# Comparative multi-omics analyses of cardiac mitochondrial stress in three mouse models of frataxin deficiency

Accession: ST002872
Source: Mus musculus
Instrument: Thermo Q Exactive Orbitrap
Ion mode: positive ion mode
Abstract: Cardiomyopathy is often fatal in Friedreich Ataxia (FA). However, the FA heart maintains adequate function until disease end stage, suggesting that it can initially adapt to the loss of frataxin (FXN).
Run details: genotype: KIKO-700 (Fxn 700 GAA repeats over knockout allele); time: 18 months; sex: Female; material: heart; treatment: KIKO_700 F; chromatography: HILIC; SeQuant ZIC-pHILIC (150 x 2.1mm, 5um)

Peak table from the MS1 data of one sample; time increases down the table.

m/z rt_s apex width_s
139.087 406 4.2e4 11
292.053 406 3.8e4 8
152.057 406 3.6e4 31
518.214 406 3.6e4 5
397.111 406 3.6e4 9
150.078 406 3.2e4 36
285.052 406 3.2e4 10
179.082 406 3.1e4 9
181.020 406 3.1e4 21
223.008 406 3.0e4 17
227.070 406 2.9e4 19
562.177 406 2.8e4 8
121.078 406 2.8e4 5
457.119 406 2.7e4 9
210.050 407 3.8e5 13
118.065 407 3.0e5 13
304.223 407 2.8e5 17
144.081 407 2.8e5 13
289.103 407 2.2e5 13
178.123 407 1.6e5 41
98.058 407 1.3e5 11
286.086 407 1.2e5 13
190.086 407 1.0e5 14
410.139 407 7.5e4 11
270.059 407 7.4e4 13
164.092 407 7.2e4 12
152.141 407 7.0e4 8
134.129 407 6.2e4 10
224.088 407 5.4e4 21
255.091 407 5.1e4 10
245.060 407 5.0e4 10
103.087 407 4.7e4 79
148.982 407 4.4e4 9
284.147 407 4.0e4 9
240.065 407 3.7e4 24
281.030 407 3.7e4 23
413.156 407 3.6e4 6
146.980 407 3.4e4 18
432.120 407 3.2e4 9
130.123 407 2.8e4 6
